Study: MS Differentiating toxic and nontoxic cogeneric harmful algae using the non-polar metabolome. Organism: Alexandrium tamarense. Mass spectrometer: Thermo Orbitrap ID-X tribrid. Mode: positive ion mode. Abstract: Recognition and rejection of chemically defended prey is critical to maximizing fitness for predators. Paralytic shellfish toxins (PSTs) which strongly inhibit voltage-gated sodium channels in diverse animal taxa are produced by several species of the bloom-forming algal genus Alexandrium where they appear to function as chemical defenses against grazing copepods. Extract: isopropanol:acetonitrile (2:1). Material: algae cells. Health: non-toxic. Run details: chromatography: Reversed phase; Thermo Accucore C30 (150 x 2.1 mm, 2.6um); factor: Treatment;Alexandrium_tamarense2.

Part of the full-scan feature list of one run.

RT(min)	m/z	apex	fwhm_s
6.91	1078.865	9.2e5	4
6.91	928.739	9.1e5	3
6.91	659.467	6.9e5	8
6.91	914.781	6.5e5	6
6.92	1002.812	2.7e6	6
6.92	1016.828	2.0e6	6
6.92	890.687	1.6e6	4
6.92	812.656	1.4e6	6
6.92	952.760	1.1e6	4
6.92	1166.865	7.2e5	3
6.92	770.630	6.6e5	3
6.93	937.689	3.8e6	3
6.93	834.717	2.4e6	3
6.93	1014.755	2.2e6	3
6.94	1178.917	4.2e6	3
6.94	835.642	2.0e6	4
6.94	901.584	1.5e6	5
6.95	980.770	2.8e6	8
6.95	994.786	1.7e6	4
6.95	915.648	1.7e6	3
6.95	780.629	1.5e6	8
6.95	914.723	1.4e6	3
6.95	1193.884	1.0e6	4
6.95	1192.881	8.6e5	4
6.96	956.770	4.3e6	3
6.96	898.692	2.8e6	4
6.96	331.284	1.5e6	6
6.96	1078.901	9.7e5	3
6.96	768.672	9.5e5	4
6.96	861.737	8.0e5	7
6.96	937.768	8.0e5	8
6.96	810.717	7.1e5	4
6.96	862.672	6.6e5	5
6.96	794.687	6.6e5	5
6.97	1030.786	4.6e6	4
6.97	1044.802	3.3e6	4
6.97	313.274	1.1e6	7
6.97	856.682	8.5e5	3
6.98	941.663	3.1e6	6
6.98	965.663	2.7e6	4
6.98	982.750	2.2e6	7
6.98	988.739	2.1e6	4
6.98	1028.828	1.6e6	7
6.98	1081.308	1.5e6	3
6.98	946.771	1.4e6	4
6.98	923.765	1.2e6	2
6.98	746.630	1.0e6	4
6.98	1880.386	8.7e5	2
6.98	1008.765	8.3e5	6
6.98	976.818	8.2e5	4
6.98	1016.849	7.8e5	4
6.98	1778.339	7.3e5	2
6.98	1066.843	6.9e5	5
6.98	918.755	5.5e6	4
6.98	1020.802	4.4e6	7
6.98	884.734	3.8e6	3
6.98	839.616	3.2e6	3
6.98	964.739	2.5e6	4
6.98	631.564	2.1e6	4
6.98	948.787	1.8e6	3
6.98	1218.948	1.5e6	3
6.98	890.724	9.2e5	3
6.98	1754.339	7.3e5	4
6.98	559.436	7.3e5	4
6.99	908.734	3.1e6	16
6.99	652.624	1.8e6	3
6.99	902.781	1.8e6	7
6.99	917.579	1.6e6	4
6.99	889.690	8.3e5	8
6.99	778.671	6.6e5	4
6.99	685.483	6.3e5	7
7.00	963.705	3.0e6	4
7.00	822.661	2.1e6	4
7.00	857.706	2.0e6	4
7.00	810.661	1.7e6	4
7.00	173.449	1.1e6	20
7.00	1029.831	1.0e6	9
7.00	848.676	9.7e5	3
7.00	916.797	9.3e5	6
7.00	1042.844	8.8e5	7
7.00	811.701	7.7e5	5
7.00	967.828	7.4e5	4
7.01	1068.820	2.3e6	4
7.01	992.791	2.1e6	4
7.01	837.658	1.9e6	7
7.01	892.703	1.6e6	3
7.01	1042.805	1.4e6	3
7.01	740.619	1.3e6	8
7.01	1573.967	1.1e6	3
7.01	942.754	9.2e5	2
7.01	682.598	7.3e5	2
7.02	929.616	3.1e6	4
7.02	808.703	2.3e6	5
7.02	695.561	2.2e6	3
7.02	846.661	1.2e6	4
7.02	734.630	1.1e6	3
7.02	878.781	8.3e5	3
7.03	910.750	4.3e6	7
7.03	917.663	1.9e6	4
7.03	1077.758	8.1e5	4
7.03	938.780	6.9e5	3
7.03	914.745	6.7e5	4
7.03	788.656	6.5e5	9
7.04	884.734	5.4e6	13
7.04	924.708	5.4e6	4
7.04	970.786	4.4e6	4
7.04	996.802	3.0e6	4
7.04	940.739	2.0e6	3
7.04	784.646	1.9e6	6
7.04	871.574	1.4e6	3
7.04	928.739	1.2e6	4
7.04	987.783	7.6e5	9
7.05	898.692	3.1e6	4
7.05	918.718	1.8e6	4
7.05	1070.817	1.5e6	3
7.05	832.682	1.2e6	3
7.05	942.812	1.2e6	10
7.05	992.682	1.0e6	3
7.05	1014.755	9.8e5	3
7.05	1832.385	8.2e5	3
7.05	991.679	8.0e5	4
7.05	955.780	7.4e5	5
7.06	990.755	4.1e6	3
7.06	967.679	3.7e6	4
7.06	1056.802	2.9e6	3
7.06	697.718	2.5e6	3
7.06	711.734	1.3e6	3
7.06	954.812	1.1e6	13
7.06	865.690	1.1e6	6
7.06	784.703	1.1e6	5
7.06	833.685	1.1e6	3
7.06	1158.818	9.9e5	3
7.06	1004.828	9.8e5	5
7.06	1606.154	7.7e5	3
7.06	1347.968	6.9e5	3
7.06	1350.051	6.4e5	3
7.07	882.698	3.7e6	3
7.07	756.672	6.8e5	4
7.08	906.755	5.2e6	4
7.08	742.635	4.7e6	4
7.08	885.738	3.3e6	18
7.08	1056.821	3.0e6	7
7.08	920.771	2.9e6	4
7.08	864.708	1.6e6	3
7.08	938.781	1.2e6	4
7.08	815.675	1.0e6	9
7.08	824.713	1.0e6	4
7.08	772.645	9.2e5	4
7.08	1124.834	9.2e5	3
7.08	1250.881	8.5e5	3
7.09	716.619	4.1e6	3
7.09	841.632	1.6e6	3
7.09	810.698	1.5e6	4
7.09	1030.805	7.4e5	4
7.09	1050.785	3.6e6	4
7.09	834.719	2.6e6	8
7.09	810.719	1.5e6	4
7.09	929.800	9.9e5	13
7.09	989.720	9.3e5	2
7.09	1506.122	6.7e5	2
7.10	916.739	2.3e6	4
7.10	990.797	1.3e6	5
7.10	1155.327	1.3e6	3
7.10	862.713	7.9e5	3
7.11	760.645	2.1e6	4
7.11	893.663	2.1e6	3
7.11	1011.784	1.2e6	7
7.11	960.765	9.0e5	8
7.11	810.638	7.8e5	3
7.12	943.679	5.7e6	4
7.12	966.755	4.8e6	3
7.12	642.603	4.7e6	3
7.12	972.802	4.3e6	4
7.12	863.674	2.5e6	9
7.12	696.614	1.8e6	4
7.12	607.566	9.7e5	3
7.12	994.786	9.0e5	4
7.13	950.723	2.1e6	4
7.13	878.745	2.0e6	3
7.13	794.666	1.4e6	3
7.13	1341.079	1.3e6	3
7.13	904.760	1.3e6	3
7.13	647.559	1.0e6	4
7.13	1859.410	9.9e5	4
7.13	1909.427	8.6e5	3
7.13	1272.128	7.9e5	2
7.13	1267.173	7.0e5	2
7.13	814.671	7.0e5	9
7.14	1016.770	2.5e6	4
7.14	900.708	1.8e6	7
7.14	928.797	1.7e6	12
7.14	929.616	1.6e6	3
7.14	888.762	1.1e6	9
7.14	854.745	1.1e6	3
7.14	932.735	1.1e6	3
7.14	855.748	9.8e5	3
7.14	565.603	9.5e5	4
7.14	1000.739	7.5e5	3
7.15	1082.836	5.8e6	4
7.15	993.694	3.5e6	4
